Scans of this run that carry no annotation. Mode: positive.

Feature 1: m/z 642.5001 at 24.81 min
MAJOR: [303.228	305.245	321.241]
MINOR: [149.129	161.136	163.145	177.164	249.193	275.236	285.228	288.255	304.236	306.251	306.274	322.244	343.255	607.441	608.482]

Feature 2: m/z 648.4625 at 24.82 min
MAJOR: [343.223	344.224]
MINOR: [189.172	203.193	323.242	454.979	648.463]

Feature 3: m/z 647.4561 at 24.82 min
MAJOR: [343.223	344.227	647.461]
MINOR: [237.222	305.239	323.269	344.379	345.222	613.463	645.455]

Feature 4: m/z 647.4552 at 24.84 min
MAJOR: [343.222	344.230	647.456]
MINOR: [287.237	305.241	321.235	323.253	341.249	343.360	345.224	613.471	645.513]

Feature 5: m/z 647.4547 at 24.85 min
MAJOR: [343.221	647.462]
MINOR: [305.234	323.282	327.238	344.226	345.226	361.224	459.668]

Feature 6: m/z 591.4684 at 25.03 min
MAJOR: [271.240]
MINOR: [95.082	107.088	119.086	135.118	147.118	149.131	161.130	161.155	163.151	199.208	272.239	275.239	285.212	303.232	304.236	321.249	591.464]

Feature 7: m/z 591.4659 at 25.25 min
MAJOR: [271.241	272.247	303.234]
MINOR: [109.099	121.097	147.119	149.133	161.129	163.142	203.180	215.177	229.195	257.235	272.305	275.238	285.219	304.235	321.238]

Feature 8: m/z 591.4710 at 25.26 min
MAJOR: [271.241	275.232	303.228]
MINOR: [109.099	121.104	149.137	161.135	163.146	173.131	189.163	201.161	215.184	257.222	272.245	285.219	304.237	313.273	321.236]

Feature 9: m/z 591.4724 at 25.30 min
MAJOR: [161.132	163.148	271.240	272.243	303.230	591.474]
MINOR: [95.086	109.099	149.134	159.120	189.172	215.179	257.222	273.250	275.236	285.221	304.240	321.247]

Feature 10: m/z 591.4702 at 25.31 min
MAJOR: [149.132	163.147	271.239	272.242	275.236	303.232	591.474]
MINOR: [81.068	95.085	109.104	147.116	161.133	173.131	187.145	189.163	201.164	285.225	304.236]

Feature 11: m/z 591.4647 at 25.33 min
MAJOR: [147.115	149.131	163.149	215.176	257.222	271.240	272.243	275.233	285.219	303.229	591.471]
MINOR: [109.102	123.117	161.129	173.132	187.147	189.162	304.231]

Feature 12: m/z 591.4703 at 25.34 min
MAJOR: [149.132	187.146	189.159	215.180	271.238	272.241	275.239	285.218	303.228	591.475]
MINOR: [95.086	107.082	109.102	161.129	163.148	201.162	304.238	321.240]

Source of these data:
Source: Eremophila verticillata
Acquired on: micrOTOF-Q II
Preparation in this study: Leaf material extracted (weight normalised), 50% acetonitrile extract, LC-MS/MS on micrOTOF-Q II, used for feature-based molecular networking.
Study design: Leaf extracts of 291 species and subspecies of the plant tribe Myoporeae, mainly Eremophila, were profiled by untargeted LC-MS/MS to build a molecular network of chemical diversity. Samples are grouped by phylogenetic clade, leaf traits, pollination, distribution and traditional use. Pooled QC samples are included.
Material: leaf extract
Setting: southwestern temperate
Phylogenetic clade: h3
Title: Plant tribe Myoporeae: 291 species and subspecies
